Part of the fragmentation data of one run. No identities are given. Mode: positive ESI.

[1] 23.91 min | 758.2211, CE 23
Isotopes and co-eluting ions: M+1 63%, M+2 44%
strong (>30%): 281.051 299.062 355.070 359.029 415.036 429.089 503.107
medium (5-30%): 149.045 167.056 221.085 239.095 295.104 341.017 758.221

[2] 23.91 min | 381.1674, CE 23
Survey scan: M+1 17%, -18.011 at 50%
strong (>30%): 381.167
medium (5-30%): 82.100 191.178 197.137

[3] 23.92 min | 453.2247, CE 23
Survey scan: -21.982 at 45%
strong (>30%): 453.225
medium (5-30%): 74.025 142.986 189.075 382.157

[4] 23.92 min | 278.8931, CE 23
strong (>30%): 53.946 94.973 108.884

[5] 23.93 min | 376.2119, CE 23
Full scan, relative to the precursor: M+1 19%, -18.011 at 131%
strong (>30%): 66.972 74.654 93.314 150.973 174.772 200.427 213.806

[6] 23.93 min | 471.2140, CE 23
strong (>30%): 202.089 228.972 471.213
medium (5-30%): 65.993 66.896 203.795 228.957 461.040

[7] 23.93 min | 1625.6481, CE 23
strong (>30%): 161.197 162.204 186.943 202.089 420.112 525.897 582.718 593.722 597.995 1067.993 1457.184

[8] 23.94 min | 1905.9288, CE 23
strong (>30%): 202.078 228.958 228.973
medium (5-30%): 192.768 199.364 210.015 279.002 280.753 300.842 346.112 501.222 695.345 753.447 787.220

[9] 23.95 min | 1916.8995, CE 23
strong (>30%): 202.078
medium (5-30%): 192.341 196.515 197.803 212.777 224.467 344.834 352.038 679.454 1480.794

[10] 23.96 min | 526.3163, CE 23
strong (>30%): 202.077
medium (5-30%): 67.049 67.894 118.000 189.902 202.068 203.082 322.342 342.329 389.975 400.421 459.812

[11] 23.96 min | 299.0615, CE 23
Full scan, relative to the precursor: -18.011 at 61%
strong (>30%): 202.078 225.128
medium (5-30%): 84.019 114.112 202.870

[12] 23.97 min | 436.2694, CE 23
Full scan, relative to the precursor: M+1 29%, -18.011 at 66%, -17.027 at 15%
strong (>30%): 202.078
medium (5-30%): 65.909 67.931 84.119 185.194 186.820 392.767

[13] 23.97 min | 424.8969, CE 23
strong (>30%): 202.078
medium (5-30%): 97.952 117.953 202.088 203.085 209.907 278.735

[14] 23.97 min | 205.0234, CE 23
strong (>30%): 202.078 205.023
medium (5-30%): 58.085 65.891 84.960 88.978 161.003

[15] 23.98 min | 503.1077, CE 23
strong (>30%): 79.930 149.045 152.044 228.961 228.974 247.921 262.766 281.051 299.061 376.385 415.036 461.418
medium (5-30%): 391.939

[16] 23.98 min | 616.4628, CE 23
strong (>30%): 104.037 185.092 283.111 420.127 563.511

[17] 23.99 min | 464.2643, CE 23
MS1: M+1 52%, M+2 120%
strong (>30%): 228.966
medium (5-30%): 104.050 165.033 362.187 367.974 458.072

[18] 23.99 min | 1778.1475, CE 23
strong (>30%): 184.414 199.773 224.751 299.647 458.895 840.853 1378.700

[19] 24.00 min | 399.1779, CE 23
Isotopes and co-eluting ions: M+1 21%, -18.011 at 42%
strong (>30%): 399.178
weak (<5%): 88.978 100.853 146.057 273.142 331.289 383.172 397.428

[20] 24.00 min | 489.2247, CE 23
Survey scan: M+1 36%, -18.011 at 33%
strong (>30%): 489.226
medium (5-30%): 58.937 67.080 432.998

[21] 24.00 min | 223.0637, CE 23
strong (>30%): 223.063
medium (5-30%): 75.105 161.020

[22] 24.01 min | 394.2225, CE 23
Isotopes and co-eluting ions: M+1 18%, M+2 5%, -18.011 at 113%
strong (>30%): 144.822 161.980 270.941 283.157 323.254

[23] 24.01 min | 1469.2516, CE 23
strong (>30%): 152.864 175.164 210.916 258.730 334.682 530.995 534.503 536.599 959.957 1061.858 1375.994

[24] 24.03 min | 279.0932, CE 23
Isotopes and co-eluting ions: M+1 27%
strong (>30%): 279.093
medium (5-30%): 54.997 57.901 105.104 195.129 202.089

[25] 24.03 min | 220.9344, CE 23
strong (>30%): 90.977
medium (5-30%): 96.951 98.922 165.055 175.094 186.093

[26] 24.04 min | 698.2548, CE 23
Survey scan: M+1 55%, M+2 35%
strong (>30%): 192.971 206.114 228.970 232.851 339.851

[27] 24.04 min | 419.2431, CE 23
strong (>30%): 64.744 74.979 82.298 106.898 109.470 139.086 145.744 154.532 154.643 412.632

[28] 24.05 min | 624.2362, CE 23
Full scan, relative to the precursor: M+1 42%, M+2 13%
strong (>30%): 228.971
medium (5-30%): 73.946 264.282 308.198 385.205 426.018 466.195 553.346

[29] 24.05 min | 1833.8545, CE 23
strong (>30%): 1123.444 1137.596 1170.928 1713.862 1810.470

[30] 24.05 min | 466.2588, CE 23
strong (>30%): 69.971 121.890 145.000 161.827 376.387

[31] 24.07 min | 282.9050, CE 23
strong (>30%): 52.255 52.785 53.379 55.427 63.379 74.742 91.760 105.263 106.221 120.689 151.956 226.335

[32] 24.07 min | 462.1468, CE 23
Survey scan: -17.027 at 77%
strong (>30%): 50.315 51.677 53.743 53.857 96.661 117.459 120.659 124.694 142.340 165.540 188.479 272.768 405.539 414.542

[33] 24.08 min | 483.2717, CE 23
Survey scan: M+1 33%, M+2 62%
strong (>30%): 58.007 84.965 88.978 96.089 168.086 228.964 287.930 386.459

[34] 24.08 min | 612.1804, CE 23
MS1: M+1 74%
strong (>30%): 97.136 228.965 255.814 356.069 358.067 431.100 475.499

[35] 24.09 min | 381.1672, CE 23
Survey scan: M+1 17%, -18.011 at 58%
strong (>30%): 381.167
medium (5-30%): 65.963 68.091 202.089 228.960 228.972 244.958 334.977

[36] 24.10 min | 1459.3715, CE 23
strong (>30%): 169.894 300.075 332.864 335.792 414.839 566.762 725.280 1042.472

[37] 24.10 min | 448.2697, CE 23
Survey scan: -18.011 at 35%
strong (>30%): 81.031 102.047 107.925 167.802 189.857 312.177 316.677

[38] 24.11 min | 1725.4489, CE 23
strong (>30%): 159.616 202.089 228.960 421.863 428.761 441.958 1215.210 1250.129

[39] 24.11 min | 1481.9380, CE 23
strong (>30%): 228.963 624.396 927.212 1184.344
medium (5-30%): 189.239 214.967 344.324 467.017 860.073

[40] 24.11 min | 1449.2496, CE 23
strong (>30%): 203.060 262.266 334.945 544.682 735.382 887.753 1163.869 1199.267 1287.920

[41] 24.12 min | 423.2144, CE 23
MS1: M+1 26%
strong (>30%): 423.214
medium (5-30%): 151.053 166.944 229.859 270.999 300.169

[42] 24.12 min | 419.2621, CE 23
strong (>30%): 56.626 57.947 58.546 64.511 95.238 118.347 153.736 202.090 225.361 283.492 329.534

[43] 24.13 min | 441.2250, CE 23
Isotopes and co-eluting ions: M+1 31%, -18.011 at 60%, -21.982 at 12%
strong (>30%): 441.225
weak (<5%): 131.163 186.158 290.235 305.826 363.317

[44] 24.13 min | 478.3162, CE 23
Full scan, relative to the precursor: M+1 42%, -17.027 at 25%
strong (>30%): 54.044 103.068 114.143 168.035 180.964 228.962 313.328 375.859 423.978

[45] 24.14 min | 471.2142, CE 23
strong (>30%): 202.090 471.215
medium (5-30%): 77.903 88.978 93.937 102.115 117.896 129.093 169.130 194.928 228.965 289.767 430.346 461.408

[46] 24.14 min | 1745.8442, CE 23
strong (>30%): 171.554 190.676 208.613 270.323 303.503 433.535 502.998 706.720 857.437

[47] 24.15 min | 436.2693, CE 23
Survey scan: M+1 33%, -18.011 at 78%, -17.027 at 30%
strong (>30%): 78.029 111.921 202.089 301.353

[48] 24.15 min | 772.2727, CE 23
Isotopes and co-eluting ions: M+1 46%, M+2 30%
strong (>30%): 115.118 228.970 399.159 520.750 567.485

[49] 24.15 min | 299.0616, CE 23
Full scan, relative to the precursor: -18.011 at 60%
strong (>30%): 68.057 158.125 225.127 228.969

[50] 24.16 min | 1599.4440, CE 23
strong (>30%): 228.973 294.831 762.946
medium (5-30%): 203.070

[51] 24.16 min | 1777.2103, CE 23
strong (>30%): 388.262 388.501 991.762

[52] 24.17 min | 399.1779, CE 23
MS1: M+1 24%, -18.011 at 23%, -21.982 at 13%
strong (>30%): 399.177
weak (<5%): 59.955 146.868 154.937 188.786 228.968 240.810 261.962

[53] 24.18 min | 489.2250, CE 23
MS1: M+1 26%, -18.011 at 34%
strong (>30%): 489.226
medium (5-30%): 103.079 125.089 237.019 279.348 334.171 343.176
weak (<5%): 210.781

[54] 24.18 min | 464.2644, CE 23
strong (>30%): 61.090 108.955 148.118 158.834

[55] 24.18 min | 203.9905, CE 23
strong (>30%): 202.066 202.089 203.990
medium (5-30%): 105.021 167.034

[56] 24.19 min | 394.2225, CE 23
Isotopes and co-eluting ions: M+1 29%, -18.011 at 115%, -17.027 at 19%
strong (>30%): 65.920 86.094 103.120 202.804

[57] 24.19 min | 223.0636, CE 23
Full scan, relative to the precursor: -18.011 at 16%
strong (>30%): 202.089 223.063
medium (5-30%): 174.827

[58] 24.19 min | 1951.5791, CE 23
strong (>30%): 202.078
medium (5-30%): 203.083 207.506 230.030 268.988 292.504 492.695 619.062 915.779 1810.085

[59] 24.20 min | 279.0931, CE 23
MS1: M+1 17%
strong (>30%): 202.078 279.093
medium (5-30%): 51.582 53.441 80.192 111.577 157.389 159.728 173.760 258.429 271.587

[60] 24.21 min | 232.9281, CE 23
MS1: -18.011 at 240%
strong (>30%): 202.078
medium (5-30%): 100.014 203.083

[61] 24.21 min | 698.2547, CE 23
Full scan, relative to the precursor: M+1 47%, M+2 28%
strong (>30%): 202.078
medium (5-30%): 161.076 283.739 339.190 369.124 574.230 582.105

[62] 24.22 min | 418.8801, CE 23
strong (>30%): 202.078
medium (5-30%): 51.075 150.049 183.848 203.083 368.807

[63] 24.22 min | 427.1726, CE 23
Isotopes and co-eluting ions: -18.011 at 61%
strong (>30%): 202.078 427.172
medium (5-30%): 68.018 72.991 128.130 242.302

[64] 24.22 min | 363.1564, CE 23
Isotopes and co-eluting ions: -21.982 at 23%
strong (>30%): 202.078 233.055 363.156
medium (5-30%): 51.982 68.028 88.978 177.819 203.083 220.215

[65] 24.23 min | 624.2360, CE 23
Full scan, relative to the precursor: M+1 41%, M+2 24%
strong (>30%): 202.077 228.960 228.972
medium (5-30%): 109.843 116.878 157.973 195.809 197.936 202.068 212.879 356.338 561.924

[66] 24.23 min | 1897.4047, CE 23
strong (>30%): 202.078
medium (5-30%): 225.702 228.962 317.437 452.833 505.248 805.987

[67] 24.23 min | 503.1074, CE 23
strong (>30%): 202.078 281.052 299.062 415.037
medium (5-30%): 55.994 153.135 158.888 167.056 174.129 213.917 236.966 298.713 315.266 466.454

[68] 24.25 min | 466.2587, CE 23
strong (>30%): 55.893 122.906 175.181 213.774 333.221

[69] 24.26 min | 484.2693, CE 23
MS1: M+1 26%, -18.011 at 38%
strong (>30%): 88.912 142.862 228.970 289.770 484.274
medium (5-30%): 67.043 146.815 296.246

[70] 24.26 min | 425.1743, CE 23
strong (>30%): 54.068 362.274 425.174
medium (5-30%): 99.949 112.011

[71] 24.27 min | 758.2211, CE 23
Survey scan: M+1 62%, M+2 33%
strong (>30%): 281.051 299.061 355.070 415.036 429.089 503.107
medium (5-30%): 149.045 167.055 221.084 225.043 228.967 239.095 341.017 359.028

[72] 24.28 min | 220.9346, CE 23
strong (>30%): 90.977
medium (5-30%): 49.734 53.849 64.400 97.050 119.818

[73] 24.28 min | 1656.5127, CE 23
strong (>30%): 561.524 1041.560

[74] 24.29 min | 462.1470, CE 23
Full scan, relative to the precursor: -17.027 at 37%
strong (>30%): 53.851 73.603 76.149 82.497 88.638 105.475 119.776 127.907 167.489 334.774 457.741

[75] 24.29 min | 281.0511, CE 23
strong (>30%): 57.942 140.124 158.119 164.851 180.009 182.101 192.070 281.051

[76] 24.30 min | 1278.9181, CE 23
strong (>30%): 213.751 414.763 468.116 1003.015

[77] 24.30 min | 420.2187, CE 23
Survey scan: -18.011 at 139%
strong (>30%): 64.942 85.966 154.121 163.116 339.816 411.260

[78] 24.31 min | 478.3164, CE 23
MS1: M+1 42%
strong (>30%): 60.048 76.887 88.978 97.878 100.994 202.089 233.946 244.839 342.917 407.474 436.185

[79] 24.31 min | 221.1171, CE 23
strong (>30%): 221.117
medium (5-30%): 90.977
weak (<5%): 159.841

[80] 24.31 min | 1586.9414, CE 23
strong (>30%): 195.051 202.089 228.962 264.101 270.983 274.142 334.888 374.016 466.912 763.211 928.777 947.668 1094.172 1384.735

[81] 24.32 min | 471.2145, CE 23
strong (>30%): 471.214
medium (5-30%): 51.386 59.326 62.730 126.309 154.929 352.185

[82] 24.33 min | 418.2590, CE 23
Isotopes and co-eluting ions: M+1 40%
strong (>30%): 111.954 112.933 199.174 202.089 250.734 297.010 299.038 325.872

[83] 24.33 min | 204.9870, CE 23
strong (>30%): 204.987
medium (5-30%): 46.994 114.863 145.985

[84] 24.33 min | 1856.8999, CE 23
strong (>30%): 169.980 183.940 307.864 316.883 439.540 793.906 1453.694 1558.570

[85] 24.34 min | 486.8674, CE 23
strong (>30%): 53.119 75.588 80.327 82.446 84.400 84.945 314.888 347.906 413.619

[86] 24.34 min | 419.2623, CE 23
strong (>30%): 51.907 116.863 368.705 396.835

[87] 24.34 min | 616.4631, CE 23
strong (>30%): 308.757 570.885

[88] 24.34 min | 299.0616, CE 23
strong (>30%): 54.943 155.023 225.128 226.284 299.063

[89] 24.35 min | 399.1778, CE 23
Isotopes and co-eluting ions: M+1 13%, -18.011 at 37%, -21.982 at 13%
strong (>30%): 399.178
weak (<5%): 76.943 155.976 257.254 269.046 330.925

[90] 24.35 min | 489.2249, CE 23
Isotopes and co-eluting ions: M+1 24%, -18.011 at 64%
strong (>30%): 489.225
medium (5-30%): 54.309 62.974 74.361 99.217 253.426
weak (<5%): 53.166 53.913 85.291 95.270 194.395

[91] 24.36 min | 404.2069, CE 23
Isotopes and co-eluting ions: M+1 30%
strong (>30%): 228.966
medium (5-30%): 52.927 65.072 67.096 165.165 319.021 332.305 357.139 376.316

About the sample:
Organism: Homo sapiens
Acquired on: Thermo Orbitrap Exploris 240
Run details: strain: HFF-hTERT fibroblasts; material: cultured fibroblast cells; treatment: mock infection; time: 72 hours post infection; infection status: Uninfected
Title: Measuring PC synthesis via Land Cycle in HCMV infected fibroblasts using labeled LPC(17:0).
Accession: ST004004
